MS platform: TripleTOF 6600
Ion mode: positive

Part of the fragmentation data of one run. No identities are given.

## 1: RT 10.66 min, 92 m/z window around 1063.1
667.539 ... 63.2
756.521 ... 86.0
799.593 ... 100.0
803.348 ... 77.1
814.568 ... 58.3
817.457 ... 70.0
828.379 ... 70.5
843.553 ... 86.9
870.313 ... 64.2
894.267 ... 56.9
894.538 ... 65.1
904.559 ... 65.4
954.485 ... 63.0
1015.367 ... 60.7

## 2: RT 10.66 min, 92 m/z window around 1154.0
800.527 ... 54.7
834.451 ... 55.9
843.574 ... 98.2
850.431 ... 63.4
871.484 ... 64.2
881.506 ... 57.4
888.501 ... 86.4
900.443 ... 58.0
914.425 ... 87.7
927.360 ... 66.2
991.498 ... 60.9
1001.438 ... 57.4
1002.395 ... 68.8
1013.383 ... 100.0

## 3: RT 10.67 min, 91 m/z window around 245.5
149.021 ... 27.3
182.959 ... 41.3
205.081 ... 23.9
207.030 ... 17.2
217.101 ... 27.1
223.060 ... 48.4
223.986 ... 29.0
238.912 ... 15.0
239.085 ... 22.2
269.956 ... 100.0
271.952 ... 90.1
273.950 ... 19.7
279.157 ... 33.1
281.048 ... 25.6

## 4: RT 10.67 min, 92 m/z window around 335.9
258.863 ... 12.7
272.874 ... 15.1
281.048 ... 100.0
282.047 ... 27.6
283.044 ... 14.6
297.079 ... 73.4
298.081 ... 15.0
299.068 ... 22.7
300.871 ... 16.7
301.136 ... 46.6
308.085 ... 14.1
313.903 ... 19.3
355.065 ... 11.4
360.888 ... 13.4

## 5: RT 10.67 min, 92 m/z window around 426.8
371.792 ... 59.5
393.291 ... 35.3
399.343 ... 27.8
404.792 ... 38.6
413.806 ... 32.8
441.797 ... 45.5
442.800 ... 30.4
445.795 ... 50.7
446.788 ... 32.8
447.793 ... 33.2
449.785 ... 100.0
450.788 ... 31.9
459.812 ... 27.1
467.801 ... 31.9

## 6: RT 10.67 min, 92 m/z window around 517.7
371.794 ... 32.2
404.789 ... 15.1
439.803 ... 14.5
441.799 ... 100.0
442.798 ... 41.6
443.800 ... 34.8
445.791 ... 94.9
446.792 ... 29.8
447.792 ... 14.8
449.786 ... 40.5
459.812 ... 17.2
463.804 ... 16.5
482.823 ... 13.5
486.817 ... 16.2

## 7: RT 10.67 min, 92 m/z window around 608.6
355.064 ... 100.0
480.731 ... 43.6
484.725 ... 45.3
498.767 ... 52.1
500.745 ... 52.1
518.721 ... 45.3
519.665 ... 46.9
520.662 ... 56.3
526.670 ... 45.6
526.728 ... 62.9
528.691 ... 42.6
536.676 ... 55.6
541.814 ... 43.1
555.724 ... 51.7

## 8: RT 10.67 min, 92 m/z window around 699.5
429.086 ... 61.0
539.625 ... 68.5
555.704 ... 74.4
579.669 ... 55.8
586.680 ... 63.7
591.621 ... 81.9
593.688 ... 100.0
614.628 ... 62.6
620.699 ... 62.9
629.672 ... 58.1
633.676 ... 68.9
636.650 ... 79.6
646.548 ... 64.2
658.697 ... 56.7

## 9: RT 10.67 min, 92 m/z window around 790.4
593.632 ... 62.5
608.620 ... 95.0
612.646 ... 63.5
618.729 ... 70.2
634.600 ... 77.6
639.661 ... 71.4
652.607 ... 72.1
655.591 ... 92.0
665.670 ... 72.9
674.568 ... 100.0
693.585 ... 74.4
699.642 ... 71.3
749.626 ... 63.2
753.472 ... 63.4

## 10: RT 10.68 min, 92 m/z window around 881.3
608.672 ... 74.3
640.717 ... 51.8
641.759 ... 49.0
642.652 ... 49.1
664.568 ... 55.5
666.618 ... 55.6
708.489 ... 45.8
712.552 ... 57.4
712.697 ... 45.9
747.561 ... 100.0
759.628 ... 65.2
809.507 ... 55.1
820.510 ... 80.1
922.002 ... 91.5

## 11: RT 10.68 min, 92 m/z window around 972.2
616.680 ... 69.3
711.486 ... 74.4
733.559 ... 64.8
733.613 ... 86.4
766.474 ... 66.2
769.594 ... 88.5
770.403 ... 99.6
777.016 ... 100.0
787.417 ... 59.7
811.648 ... 60.5
827.538 ... 68.8
835.458 ... 61.4
840.401 ... 61.6
974.553 ... 74.7

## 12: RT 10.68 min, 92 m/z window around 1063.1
714.638 ... 53.8
819.520 ... 70.4
823.504 ... 77.0
826.396 ... 57.9
832.565 ... 100.0
834.539 ... 58.2
894.474 ... 60.2
898.452 ... 60.3
902.449 ... 53.8
903.417 ... 60.5
918.550 ... 61.0
929.500 ... 68.2
1015.508 ... 57.0
1027.446 ... 71.7

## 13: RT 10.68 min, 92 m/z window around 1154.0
765.668 ... 73.4
810.398 ... 90.7
838.426 ... 69.2
849.431 ... 61.9
883.424 ... 71.0
915.585 ... 72.3
918.389 ... 64.4
928.596 ... 72.8
946.394 ... 73.5
956.600 ... 73.9
960.435 ... 74.0
964.411 ... 66.0
985.417 ... 100.0
988.448 ... 62.6

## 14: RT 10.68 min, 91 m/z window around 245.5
141.956 ... 16.1
149.020 ... 25.4
182.958 ... 42.6
214.915 ... 20.1
217.102 ... 19.9
223.061 ... 47.7
223.984 ... 35.1
230.886 ... 16.1
239.086 ... 24.0
269.955 ... 100.0
271.953 ... 90.0
273.951 ... 23.9
279.155 ... 28.8
281.049 ... 21.5

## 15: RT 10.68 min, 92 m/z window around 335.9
272.874 ... 14.6
281.047 ... 100.0
282.048 ... 27.3
283.045 ... 19.6
297.079 ... 65.3
298.078 ... 18.9
299.067 ... 28.1
301.138 ... 57.9
302.141 ... 10.1
308.086 ... 14.0
313.900 ... 24.9
355.066 ... 13.4
360.884 ... 14.6
371.099 ... 12.9

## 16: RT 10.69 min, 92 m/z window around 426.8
318.788 ... 23.3
346.791 ... 34.1
359.792 ... 26.2
371.789 ... 47.0
375.790 ... 31.5
404.787 ... 46.6
418.795 ... 23.0
441.201 ... 30.0
441.795 ... 64.6
443.795 ... 29.2
445.789 ... 70.4
449.786 ... 100.0
450.789 ... 28.6
467.794 ... 25.4

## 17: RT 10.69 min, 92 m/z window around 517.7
371.793 ... 27.1
404.787 ... 15.7
439.802 ... 13.8
441.797 ... 84.5
442.798 ... 34.2
443.798 ... 33.6
445.793 ... 100.0
446.792 ... 29.9
447.791 ... 18.3
449.782 ... 46.9
459.809 ... 15.1
463.800 ... 18.0
482.822 ... 15.9
486.820 ... 13.4

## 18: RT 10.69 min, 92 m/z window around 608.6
355.070 ... 100.0
442.796 ... 60.6
448.725 ... 56.3
485.720 ... 73.3
490.659 ... 49.1
516.648 ... 57.1
530.755 ... 80.0
532.625 ... 52.8
537.751 ... 49.7
548.683 ... 55.4
552.716 ... 69.5
555.761 ... 48.8
556.730 ... 64.5
564.690 ... 73.7

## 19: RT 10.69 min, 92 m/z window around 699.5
429.097 ... 65.5
536.735 ... 65.7
558.710 ... 72.2
562.637 ... 69.9
568.647 ... 67.6
579.635 ... 89.3
592.660 ... 74.4
595.682 ... 66.6
597.664 ... 69.3
612.576 ... 75.6
613.704 ... 100.0
617.655 ... 86.8
627.718 ... 87.5
633.689 ... 85.2

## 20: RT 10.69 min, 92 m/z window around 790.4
636.252 ... 72.8
647.571 ... 99.2
654.605 ... 70.2
658.642 ... 100.0
660.646 ... 77.9
689.634 ... 68.2
691.623 ... 75.9
697.353 ... 68.6
698.592 ... 68.7
703.657 ... 68.9
705.550 ... 69.0
717.579 ... 85.1
730.545 ... 78.0
733.486 ... 78.2

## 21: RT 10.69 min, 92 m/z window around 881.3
601.613 ... 48.6
602.642 ... 48.7
632.584 ... 49.9
640.583 ... 66.9
656.638 ... 56.4
710.598 ... 52.9
712.603 ... 100.0
718.604 ... 59.1
721.580 ... 53.3
744.515 ... 84.2
758.560 ... 54.6
775.610 ... 49.1
788.622 ... 68.1
798.481 ... 49.8

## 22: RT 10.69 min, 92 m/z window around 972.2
682.548 ... 78.6
733.573 ... 74.1
765.577 ... 75.7
771.528 ... 83.6
774.400 ... 68.5
779.456 ... 68.8
787.599 ... 76.8
790.400 ... 76.9
790.490 ... 100.0
825.446 ... 70.8
842.531 ... 71.5
858.493 ... 72.2
860.342 ... 72.2
882.396 ... 73.1

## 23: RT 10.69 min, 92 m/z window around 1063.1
724.671 ... 54.0
748.422 ... 61.8
776.563 ... 52.4
789.539 ... 63.4
819.650 ... 50.2
821.641 ... 64.7
824.631 ... 64.8
860.504 ... 73.6
862.442 ... 58.9
865.486 ... 51.7
879.439 ... 59.5
886.374 ... 59.8
902.482 ... 90.4
940.442 ... 100.0

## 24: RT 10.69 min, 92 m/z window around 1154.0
654.288 ... 62.5
759.547 ... 67.3
815.381 ... 58.2
858.454 ... 63.6
865.589 ... 71.9
873.501 ... 64.2
873.848 ... 72.2
907.424 ... 49.1
935.304 ... 74.7
942.414 ... 100.0
951.406 ... 58.6
952.415 ... 75.4
986.407 ... 76.7
1008.598 ... 64.6

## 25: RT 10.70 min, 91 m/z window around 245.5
149.020 ... 18.2
182.959 ... 43.4
207.028 ... 17.9
214.912 ... 20.6
217.103 ... 17.9
223.060 ... 39.3
223.985 ... 39.1
238.912 ... 16.1
239.086 ... 17.3
269.954 ... 100.0
271.953 ... 95.3
273.952 ... 22.9
279.154 ... 20.8
281.046 ... 21.6

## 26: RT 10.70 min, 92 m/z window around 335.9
258.860 ... 12.9
281.048 ... 100.0
282.047 ... 31.9
283.046 ... 15.3
297.079 ... 66.3
298.079 ... 20.1
299.065 ... 25.7
300.873 ... 12.4
301.138 ... 57.5
302.140 ... 10.5
308.085 ... 13.3
313.900 ... 21.1
335.215 ... 9.9
355.065 ... 10.1

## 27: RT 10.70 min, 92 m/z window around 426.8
330.788 ... 39.8
371.790 ... 56.0
372.794 ... 21.6
373.797 ... 22.6
399.341 ... 27.7
404.786 ... 36.6
413.797 ... 21.1
441.795 ... 58.3
442.803 ... 22.5
445.791 ... 44.0
446.793 ... 23.3
447.793 ... 26.4
449.786 ... 100.0
467.803 ... 23.8

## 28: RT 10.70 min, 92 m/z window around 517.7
371.788 ... 36.3
404.787 ... 20.8
439.803 ... 12.4
441.798 ... 100.0
442.797 ... 32.2
443.796 ... 29.7
445.792 ... 95.0
446.794 ... 29.2
447.790 ... 16.3
449.787 ... 37.6
450.788 ... 12.5
459.806 ... 17.5
463.805 ... 13.2
482.823 ... 12.4

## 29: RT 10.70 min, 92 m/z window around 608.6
355.062 ... 100.0
434.708 ... 78.0
473.752 ... 70.8
479.696 ... 77.7
488.724 ... 95.8
498.740 ... 72.6
521.713 ... 94.5
528.753 ... 68.0
534.696 ... 72.9
550.679 ... 69.3
552.678 ... 88.0
554.675 ... 71.9
556.730 ... 88.3
610.191 ... 70.6

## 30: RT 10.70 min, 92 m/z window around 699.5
451.755 ... 59.6
524.695 ... 64.2
539.656 ... 100.0
553.704 ... 66.0
555.714 ... 96.8
563.672 ... 90.3
573.628 ... 71.9
597.647 ... 66.1
599.609 ... 83.3
639.671 ... 60.7
640.703 ... 73.5
648.613 ... 71.4
648.685 ... 63.7
969.546 ... 62.4

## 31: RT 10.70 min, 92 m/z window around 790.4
595.689 ... 60.9
610.632 ... 67.3
616.549 ... 59.2
621.663 ... 79.2
625.631 ... 90.8
649.627 ... 86.8
655.046 ... 58.1
661.633 ... 73.0
665.552 ... 79.1
671.627 ... 100.0
682.650 ... 62.3
717.552 ... 69.9
762.401 ... 62.7
1152.367 ... 69.3

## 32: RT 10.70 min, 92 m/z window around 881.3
591.668 ... 69.1
646.723 ... 72.3
655.610 ... 65.5
656.707 ... 65.5
667.639 ... 66.1
669.566 ... 84.6
675.011 ... 73.8
729.319 ... 69.1
732.559 ... 100.0
736.659 ... 69.4
739.595 ... 77.3
759.645 ... 66.6
761.509 ... 70.6
784.570 ... 71.6

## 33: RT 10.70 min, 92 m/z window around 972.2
699.473 ... 100.0
708.535 ... 73.8
720.543 ... 67.7
723.618 ... 61.0
753.581 ... 69.2
754.484 ... 62.3
776.593 ... 70.3
781.596 ... 98.7
784.518 ... 98.8
829.580 ... 79.9
838.409 ... 80.3
851.556 ... 80.9
894.484 ... 67.9
942.537 ... 77.4

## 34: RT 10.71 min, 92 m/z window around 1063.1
768.574 ... 89.6
816.466 ... 70.4
817.465 ... 96.8
824.605 ... 97.3
852.356 ... 80.9
853.399 ... 72.0
855.842 ... 72.1
871.550 ... 100.0
888.498 ... 73.4
899.466 ... 87.7
910.584 ... 69.7
939.414 ... 85.0
949.468 ... 94.9
1019.446 ... 98.3

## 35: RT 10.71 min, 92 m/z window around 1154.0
801.570 ... 47.8
851.482 ... 43.1
854.619 ... 74.1
877.476 ... 65.7
894.572 ... 56.8
914.555 ... 57.5
918.479 ... 44.8
935.460 ... 51.7
957.468 ... 39.2
986.501 ... 39.8
997.424 ... 100.0
1003.442 ... 40.1
1008.499 ... 67.0
1023.531 ... 40.5

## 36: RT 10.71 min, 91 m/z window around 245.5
149.020 ... 33.3
182.959 ... 42.1
205.083 ... 16.1
208.941 ... 17.4
214.914 ... 17.5
217.103 ... 23.6
223.060 ... 40.1
223.985 ... 32.5
239.084 ... 22.1
269.955 ... 100.0
271.953 ... 94.4
273.953 ... 19.4
279.157 ... 25.3
281.047 ... 22.4

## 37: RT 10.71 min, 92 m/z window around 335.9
258.860 ... 12.9
272.875 ... 10.6
281.048 ... 100.0
282.048 ... 26.0
283.047 ... 19.9
297.079 ... 74.4
298.080 ... 19.5
299.067 ... 28.9
301.138 ... 60.9
302.139 ... 8.9
313.900 ... 19.0
355.068 ... 15.6
360.883 ... 8.3
371.097 ... 13.3

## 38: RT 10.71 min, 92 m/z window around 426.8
369.796 ... 28.4
371.792 ... 83.9
399.344 ... 30.4
404.790 ... 49.8
413.804 ... 38.8
432.878 ... 37.9
441.796 ... 84.6
442.800 ... 31.1
445.793 ... 72.4
447.796 ... 40.6
449.786 ... 100.0
450.791 ... 36.4
463.802 ... 31.3
467.796 ... 28.9

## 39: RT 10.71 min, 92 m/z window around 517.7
371.792 ... 31.4
404.788 ... 16.1
439.806 ... 14.1
441.798 ... 100.0
442.799 ... 38.4
443.799 ... 34.6
445.794 ... 99.7
446.794 ... 29.3
447.789 ... 17.3
449.784 ... 38.4
459.810 ... 18.3
463.802 ... 15.7
482.827 ... 16.8
486.821 ... 13.0

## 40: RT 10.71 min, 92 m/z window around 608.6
214.915 ... 76.7
355.066 ... 100.0
473.694 ... 69.1
484.729 ... 74.1
502.729 ... 67.0
504.646 ... 67.2
504.703 ... 67.2
517.721 ... 70.2
521.706 ... 81.1
549.689 ... 72.3
559.735 ... 68.6
572.739 ... 80.5
580.788 ... 72.1
610.177 ... 78.5

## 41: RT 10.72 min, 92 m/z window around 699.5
478.721 ... 75.3
525.658 ... 73.3
534.660 ... 68.3
571.728 ... 100.0
591.703 ... 65.8
594.607 ... 72.0
594.662 ... 78.0
597.653 ... 84.2
602.658 ... 66.5
618.595 ... 79.5
618.689 ... 67.3
641.705 ... 81.0
677.657 ... 89.6
689.144 ... 77.5

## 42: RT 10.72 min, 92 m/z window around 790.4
627.555 ... 66.6
638.637 ... 83.1
639.664 ... 92.8
647.697 ... 93.4
654.651 ... 71.2
657.596 ... 68.1
663.571 ... 84.7
684.595 ... 72.8
698.455 ... 80.2
719.575 ... 91.6
732.477 ... 71.9
734.820 ... 89.2
741.576 ... 82.7
924.412 ... 100.0

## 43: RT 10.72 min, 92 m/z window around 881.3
604.745 ... 63.7
630.608 ... 71.5
698.618 ... 68.5
732.646 ... 63.1
737.583 ... 66.8
737.718 ... 70.4
740.603 ... 77.5
743.727 ... 63.6
752.685 ... 64.0
760.577 ... 100.0
767.574 ... 64.6
779.403 ... 65.1
782.642 ... 65.2
856.581 ... 68.2

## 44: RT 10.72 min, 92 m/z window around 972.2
734.518 ... 62.5
743.600 ... 97.9
773.582 ... 57.0
796.389 ... 65.1
797.499 ... 90.5
800.590 ... 58.0
815.510 ... 73.2
821.444 ... 73.4
826.659 ... 58.9
835.481 ... 100.0
845.646 ... 67.1
857.564 ... 67.5
878.464 ... 60.7
915.408 ... 62.0

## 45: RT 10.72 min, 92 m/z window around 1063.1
667.484 ... 64.1
693.479 ... 72.6
769.499 ... 68.8
787.441 ... 69.6
797.479 ... 70.1
800.548 ... 85.8
831.356 ... 79.4
838.384 ... 63.8
860.606 ... 72.8
898.461 ... 66.1
899.531 ... 66.1
905.338 ... 74.6
934.401 ... 67.4
995.531 ... 100.0

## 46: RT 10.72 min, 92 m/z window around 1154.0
848.448 ... 54.5
862.023 ... 61.8
888.366 ... 62.7
898.406 ... 84.1
900.377 ... 56.1
905.541 ... 63.3
924.406 ... 71.1
933.416 ... 100.0
953.509 ... 54.2
968.354 ... 54.5
980.412 ... 58.5
1022.528 ... 59.8
1080.391 ... 57.6
1139.560 ... 55.2

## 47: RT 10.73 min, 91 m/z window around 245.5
137.962 ... 14.9
149.020 ... 25.0
182.959 ... 32.0
214.914 ... 16.3
217.104 ... 22.9
223.061 ... 33.2
223.985 ... 36.1
230.887 ... 17.9
239.086 ... 18.1
269.956 ... 100.0
271.953 ... 84.3
273.952 ... 19.8
279.156 ... 29.8
281.049 ... 17.7

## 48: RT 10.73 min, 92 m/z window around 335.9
258.860 ... 10.4
272.874 ... 12.3
281.048 ... 100.0
282.048 ... 23.6
283.046 ... 19.3
297.079 ... 67.8
298.079 ... 19.4
299.065 ... 21.1
300.878 ... 10.7
301.138 ... 53.6
313.903 ... 16.2
355.066 ... 12.1
360.886 ... 13.9
371.097 ... 10.3

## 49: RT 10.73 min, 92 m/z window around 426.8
371.794 ... 59.7
372.790 ... 29.7
385.808 ... 29.8
404.791 ... 56.7
413.802 ... 40.6
421.325 ... 31.8
425.217 ... 30.4
441.798 ... 73.2
443.801 ... 35.4
445.792 ... 72.5
447.787 ... 31.5
449.789 ... 100.0
450.790 ... 33.6
467.798 ... 29.4

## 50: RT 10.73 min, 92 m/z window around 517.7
371.791 ... 35.3
404.789 ... 18.6
439.802 ... 14.8
441.800 ... 91.5
442.799 ... 40.0
443.799 ... 29.3
445.793 ... 100.0
446.795 ... 32.8
447.791 ... 22.7
449.786 ... 39.7
459.809 ... 18.5
463.800 ... 17.3
482.823 ... 11.1
486.823 ... 14.3

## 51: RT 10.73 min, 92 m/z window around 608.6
185.126 ... 66.6
355.063 ... 86.8
480.723 ... 83.5
485.725 ... 100.0
486.716 ... 68.1
499.755 ... 60.8
501.742 ... 67.1
554.733 ... 77.0
560.713 ... 77.3
563.840 ... 58.2
566.678 ... 58.3
568.643 ... 60.6
578.761 ... 61.1
610.181 ... 83.0

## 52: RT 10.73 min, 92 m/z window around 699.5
482.738 ... 62.4
526.672 ... 74.8
526.761 ... 62.7
539.671 ... 66.0
552.685 ... 71.7
581.587 ... 68.5
590.698 ... 61.3
594.579 ... 100.0
611.599 ... 78.0
615.702 ... 96.5
619.727 ... 94.2
628.600 ... 71.2
639.681 ... 61.2
652.667 ... 69.8

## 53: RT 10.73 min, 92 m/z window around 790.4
577.739 ... 59.9
621.722 ... 68.4
628.611 ... 100.0
638.633 ... 88.2
652.565 ... 66.8
660.660 ... 76.9
671.546 ... 74.3
679.612 ... 71.5
691.622 ... 85.2
692.536 ... 59.0
718.735 ... 60.2
723.634 ... 70.4
725.549 ... 73.9
727.654 ... 74.0

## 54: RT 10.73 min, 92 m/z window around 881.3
670.566 ... 87.5
685.580 ... 81.7
687.534 ... 61.4
695.576 ... 61.7
711.556 ... 72.9
712.625 ... 76.4
717.491 ... 94.0
734.605 ... 70.5
736.574 ... 88.2
737.623 ... 91.8
754.531 ... 100.0
767.634 ... 64.8
799.393 ... 66.2
1181.414 ... 62.5

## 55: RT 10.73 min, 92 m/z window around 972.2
576.602 ... 99.1
643.627 ... 74.8
703.577 ... 86.0
727.547 ... 71.6
766.611 ... 73.5
790.546 ... 74.6
798.467 ... 100.0
802.541 ... 91.9
825.486 ... 84.7
828.503 ... 76.4
845.427 ... 68.6
855.479 ... 77.6
875.563 ... 87.3
1135.623 ... 69.6

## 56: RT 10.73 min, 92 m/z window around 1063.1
120.084 ... 71.1
779.465 ... 71.0
810.582 ... 58.0
811.418 ... 58.0
843.649 ... 66.6
848.480 ... 59.3
865.525 ... 59.9
900.440 ... 61.1
903.563 ... 68.8
913.435 ... 100.0
934.420 ... 70.0
934.572 ... 62.3
967.458 ... 71.2
1052.493 ... 57.8

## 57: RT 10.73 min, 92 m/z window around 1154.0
750.486 ... 62.8
754.358 ... 78.8
799.409 ... 64.9
830.611 ... 92.6
844.343 ... 100.0
855.430 ... 67.1
912.344 ... 69.3
929.408 ... 62.9
930.449 ... 70.0
932.412 ... 63.0
968.450 ... 64.3
977.501 ... 68.2
1002.400 ... 87.2
1187.645 ... 71.1

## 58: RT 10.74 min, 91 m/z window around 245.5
149.020 ... 31.2
182.958 ... 40.6
205.083 ... 23.7
207.030 ... 18.6
214.913 ... 19.3
217.104 ... 28.2
223.062 ... 43.7
223.987 ... 33.0
239.087 ... 22.7
269.955 ... 99.0
271.954 ... 100.0
273.950 ... 21.4
279.156 ... 36.7
281.049 ... 21.6

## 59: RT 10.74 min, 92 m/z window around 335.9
258.858 ... 14.9
272.877 ... 12.7
281.048 ... 100.0
282.048 ... 23.2
283.048 ... 11.3
297.078 ... 74.5
298.081 ... 17.5
299.066 ... 23.4
300.872 ... 13.7
301.138 ... 57.5
308.088 ... 13.2
313.902 ... 18.8
360.887 ... 14.0
371.095 ... 11.4

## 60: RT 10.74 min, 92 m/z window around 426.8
130.062 ... 21.5
371.791 ... 49.3
373.781 ... 19.5
389.806 ... 19.7
393.294 ... 19.4
404.788 ... 39.8
405.794 ... 21.5
413.800 ... 26.1
441.798 ... 53.0
445.790 ... 54.6
447.798 ... 21.9
449.788 ... 100.0
450.788 ... 22.4
459.811 ... 21.2

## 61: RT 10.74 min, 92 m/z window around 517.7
188.068 ... 13.3
205.094 ... 23.5
371.790 ... 36.7
404.790 ... 17.8
441.798 ... 84.6
442.800 ... 33.3
443.798 ... 33.4
445.792 ... 100.0
446.791 ... 30.0
447.795 ... 15.8
449.787 ... 42.1
459.806 ... 15.2
799.393 ... 14.0
912.480 ... 14.9

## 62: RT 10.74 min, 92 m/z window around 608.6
157.130 ... 100.0
174.051 ... 47.2
185.123 ... 66.7
188.070 ... 37.2
221.089 ... 36.1
314.170 ... 44.7
355.069 ... 36.1
500.247 ... 44.3
577.768 ... 57.2
578.767 ... 39.0
821.381 ... 43.6
822.383 ... 37.0
826.388 ... 37.9
954.432 ... 60.8

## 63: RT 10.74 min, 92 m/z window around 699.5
544.612 ... 100.0
555.724 ... 69.7
560.658 ... 74.9
585.611 ... 74.1
593.652 ... 59.7
593.671 ... 79.5
594.658 ... 87.1
599.661 ... 70.0
604.604 ... 60.2
615.679 ... 65.8
632.605 ... 66.7
633.612 ... 71.9
645.625 ... 75.2
684.371 ... 88.1

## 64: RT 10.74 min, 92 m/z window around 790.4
584.687 ... 48.9
589.602 ... 53.2
594.678 ... 49.3
610.591 ... 45.8
625.697 ... 46.4
626.618 ... 46.4
636.610 ... 68.1
637.640 ... 55.4
645.741 ... 72.9
672.584 ... 50.3
678.457 ... 61.5
679.566 ... 61.5
698.701 ... 46.8
726.595 ... 100.0

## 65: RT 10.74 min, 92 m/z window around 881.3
441.801 ... 54.0
613.345 ... 56.5
647.781 ... 43.6
690.553 ... 100.0
703.502 ... 47.9
704.604 ... 50.5
720.555 ... 46.0
726.604 ... 56.4
742.534 ... 57.0
747.584 ... 41.6
759.475 ... 47.2
771.452 ... 47.6
799.388 ... 48.4
824.405 ... 81.9

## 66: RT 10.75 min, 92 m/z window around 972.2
429.193 ... 57.6
715.562 ... 78.0
726.503 ... 59.9
755.499 ... 80.2
766.582 ... 100.0
775.516 ... 61.9
778.446 ... 93.0
799.447 ... 58.9
832.717 ... 60.1
835.454 ... 72.3
845.407 ... 64.6
851.467 ... 72.9
860.515 ... 73.3
898.593 ... 62.5

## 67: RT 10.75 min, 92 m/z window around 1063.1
650.704 ... 56.4
731.597 ... 56.6
761.600 ... 57.8
804.443 ... 59.4
805.447 ... 92.4
813.626 ... 99.6
841.573 ... 54.0
885.452 ... 69.2
892.346 ... 62.5
898.507 ... 73.2
920.516 ... 84.7
922.383 ... 63.6
942.526 ... 100.0
944.453 ... 64.4

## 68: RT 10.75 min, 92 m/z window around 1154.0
314.170 ... 44.8
486.230 ... 42.7
500.240 ... 77.4
585.344 ... 48.0
613.326 ... 45.7
799.393 ... 100.0
800.382 ... 44.4
904.465 ... 36.1
912.465 ... 34.8
1054.408 ... 41.9
1138.542 ... 48.0
1139.546 ... 37.4
1140.546 ... 35.8
1154.544 ... 45.5

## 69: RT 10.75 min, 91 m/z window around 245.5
149.020 ... 25.0
182.958 ... 32.9
205.085 ... 17.8
208.939 ... 14.6
214.915 ... 20.2
217.105 ... 14.6
223.059 ... 37.7
223.986 ... 32.3
239.085 ... 18.1
269.954 ... 100.0
271.954 ... 74.9
273.950 ... 22.9
279.156 ... 24.8
281.048 ... 17.7

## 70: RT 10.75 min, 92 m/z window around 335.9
258.865 ... 13.9
272.874 ... 10.9
281.048 ... 100.0
282.049 ... 20.4
283.046 ... 15.8
297.077 ... 59.9
298.081 ... 18.9
299.065 ... 30.0
300.867 ... 10.7
301.137 ... 58.9
308.083 ... 12.9
313.901 ... 15.9
355.063 ... 11.6
360.886 ... 12.7

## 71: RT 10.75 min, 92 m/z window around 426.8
130.062 ... 49.0
371.789 ... 59.3
385.507 ... 50.5
385.840 ... 39.7
399.347 ... 27.4
404.791 ... 26.7
408.785 ... 23.2
441.794 ... 45.8
445.793 ... 58.1
447.798 ... 27.9
449.784 ... 100.0
450.791 ... 24.0
467.799 ... 30.3
542.244 ... 23.3

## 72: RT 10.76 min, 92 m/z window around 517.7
188.068 ... 32.0
205.094 ... 53.0
371.790 ... 26.9
441.797 ... 96.1
442.798 ... 37.5
443.799 ... 26.7
445.792 ... 100.0
446.792 ... 26.0
449.786 ... 42.2
560.783 ... 24.6
613.329 ... 24.2
799.393 ... 30.2
912.477 ... 38.7
913.480 ... 18.2

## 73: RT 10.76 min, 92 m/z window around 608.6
130.063 ... 39.1
157.130 ... 95.3
185.125 ... 100.0
188.067 ... 60.2
205.093 ... 49.3
221.089 ... 37.8
314.166 ... 43.8
577.758 ... 91.2
578.258 ... 48.4
821.375 ... 56.4
825.382 ... 49.8
934.457 ... 39.1
954.424 ... 96.2
955.429 ... 36.6

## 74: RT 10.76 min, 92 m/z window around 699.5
435.694 ... 51.9
463.691 ... 53.5
476.709 ... 70.9
525.704 ... 59.2
554.719 ... 54.0
571.274 ... 66.3
580.678 ... 53.0
588.619 ... 64.9
596.629 ... 60.7
600.653 ... 65.6
608.706 ... 54.2
637.695 ... 57.9
648.706 ... 53.6
684.372 ... 100.0

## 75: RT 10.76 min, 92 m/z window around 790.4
598.634 ... 98.3
618.574 ... 75.0
626.698 ... 66.3
634.586 ... 52.9
648.571 ... 100.0
648.698 ... 53.5
651.640 ... 72.3
656.562 ... 65.5
667.557 ... 80.2
672.642 ... 56.8
681.617 ... 62.0
698.605 ... 65.2
706.532 ... 53.4
803.420 ... 54.3

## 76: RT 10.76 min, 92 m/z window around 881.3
371.193 ... 26.5
486.231 ... 31.4
500.250 ... 25.1
613.324 ... 76.3
615.283 ... 38.6
685.367 ... 31.7
686.302 ... 24.9
735.616 ... 35.2
755.595 ... 42.8
765.600 ... 25.1
799.398 ... 100.0
800.402 ... 48.9
841.472 ... 32.6
912.480 ... 39.2

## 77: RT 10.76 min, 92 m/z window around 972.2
613.344 ... 43.3
760.506 ... 53.0
760.573 ... 48.2
766.584 ... 48.4
768.644 ... 89.6
778.517 ... 43.9
779.475 ... 100.0
782.598 ... 68.4
810.525 ... 57.2
814.391 ... 44.9
851.000 ... 51.0
851.529 ... 45.9
865.478 ... 46.3
946.442 ... 43.0

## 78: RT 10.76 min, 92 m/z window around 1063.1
807.539 ... 84.3
821.410 ... 61.9
826.520 ... 77.5
843.381 ... 70.5
856.429 ... 79.0
861.492 ... 63.3
869.432 ... 71.6
907.555 ... 65.0
920.432 ... 90.0
921.459 ... 65.5
945.348 ... 83.0
954.438 ... 100.0
962.404 ... 66.9
1108.604 ... 80.8

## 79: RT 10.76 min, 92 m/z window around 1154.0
314.169 ... 45.1
429.210 ... 29.7
486.232 ... 41.3
500.251 ... 100.0
585.332 ... 29.5
613.338 ... 95.0
684.369 ... 36.9
728.347 ... 32.2
799.398 ... 94.2
800.386 ... 28.9
912.472 ... 47.0
913.467 ... 32.3
1138.542 ... 88.4
1160.520 ... 32.4

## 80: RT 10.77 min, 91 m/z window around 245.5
149.020 ... 24.8
182.959 ... 40.1
205.083 ... 17.1
207.030 ... 16.1
214.915 ... 19.6
217.103 ... 18.1
223.060 ... 35.5
223.984 ... 31.5
230.886 ... 17.2
239.085 ... 18.1
269.956 ... 100.0
271.953 ... 84.8
279.156 ... 25.0
281.046 ... 18.0

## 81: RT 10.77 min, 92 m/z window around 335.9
258.859 ... 12.4
272.877 ... 11.5
281.048 ... 100.0
282.047 ... 26.8
283.046 ... 18.0
297.079 ... 71.9
298.080 ... 18.1
299.069 ... 25.5
300.872 ... 12.5
301.136 ... 54.8
308.088 ... 12.8
313.902 ... 19.3
355.066 ... 11.2
360.884 ... 11.9

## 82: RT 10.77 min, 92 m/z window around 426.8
130.063 ... 76.4
318.790 ... 26.0
371.792 ... 49.3
385.511 ... 100.0
385.843 ... 69.0
404.782 ... 36.1
413.806 ... 26.9
430.884 ... 27.0
441.799 ... 60.7
442.797 ... 30.1
445.790 ... 56.6
447.793 ... 27.8
449.785 ... 98.6
542.745 ... 25.9

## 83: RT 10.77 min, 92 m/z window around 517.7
188.068 ... 41.0
205.094 ... 72.5
371.791 ... 27.1
441.798 ... 92.0
442.799 ... 36.6
443.797 ... 30.3
445.791 ... 100.0
446.794 ... 27.2
449.786 ... 37.0
560.782 ... 37.6
613.329 ... 28.4
799.392 ... 41.4
912.477 ... 49.2
913.480 ... 26.0

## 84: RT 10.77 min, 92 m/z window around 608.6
157.131 ... 98.7
185.126 ... 100.0
188.070 ... 46.5
205.095 ... 62.7
237.083 ... 42.4
314.166 ... 52.1
577.761 ... 93.9
578.262 ... 57.3
613.326 ... 71.8
821.373 ... 55.3
825.388 ... 42.6
934.455 ... 42.1
954.429 ... 76.1
955.432 ... 43.3

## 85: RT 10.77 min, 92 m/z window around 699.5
552.713 ... 28.6
568.295 ... 22.8
571.281 ... 46.6
572.694 ... 24.7
577.966 ... 24.8
578.699 ... 31.0
595.642 ... 27.0
597.658 ... 46.8
615.630 ... 33.8
642.670 ... 32.7
656.367 ... 36.8
683.752 ... 23.1
684.362 ... 100.0
685.376 ... 39.6

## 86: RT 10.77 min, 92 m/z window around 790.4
500.243 ... 51.7
586.583 ... 49.0
613.319 ... 50.0
614.751 ... 53.7
639.655 ... 54.7
643.699 ... 54.9
665.586 ... 50.3
680.666 ... 56.5
681.598 ... 49.0
704.696 ... 49.8
711.605 ... 48.1
799.395 ... 57.1
803.412 ... 57.3
833.384 ... 100.0

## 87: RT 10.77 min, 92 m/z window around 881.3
486.229 ... 17.0
500.240 ... 21.2
542.282 ... 20.6
569.274 ... 17.9
613.332 ... 43.2
726.401 ... 38.0
728.361 ... 22.7
765.524 ... 17.1
799.391 ... 47.3
799.421 ... 26.6
800.403 ... 44.2
884.490 ... 17.7
912.474 ... 100.0
913.477 ... 46.2

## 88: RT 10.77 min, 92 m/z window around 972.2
713.529 ... 56.5
723.690 ... 56.9
783.444 ... 88.8
806.454 ... 54.6
831.450 ... 77.6
834.465 ... 100.0
846.607 ... 61.6
848.426 ... 50.4
853.343 ... 50.6
861.468 ... 56.4
916.484 ... 78.6
935.466 ... 61.8
983.469 ... 54.3
1017.790 ... 55.2

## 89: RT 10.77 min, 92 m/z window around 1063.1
136.074 ... 60.3
752.605 ... 96.6
766.624 ... 65.0
786.528 ... 59.3
800.815 ... 59.8
812.522 ... 60.3
844.357 ... 68.2
862.554 ... 55.2
872.526 ... 79.7
872.575 ... 62.4
890.917 ... 56.1
894.360 ... 63.2
905.376 ... 63.6
925.470 ... 100.0

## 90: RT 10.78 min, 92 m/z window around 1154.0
185.125 ... 44.4
300.166 ... 36.0
314.168 ... 64.6
500.245 ... 86.5
571.280 ... 40.6
585.340 ... 32.8
613.325 ... 96.6
799.395 ... 89.8
800.411 ... 47.2
803.397 ... 33.3
912.479 ... 70.1
1138.554 ... 100.0
1139.557 ... 32.4
1140.571 ... 69.5

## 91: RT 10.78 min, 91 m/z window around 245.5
149.020 ... 25.9
182.958 ... 31.6
205.081 ... 21.9
207.029 ... 18.3
214.913 ... 24.4
217.102 ... 28.5
223.059 ... 46.3
223.984 ... 33.4
239.085 ... 25.2
269.954 ... 100.0
271.952 ... 81.5
273.951 ... 17.8
279.155 ... 39.9
281.046 ... 24.0
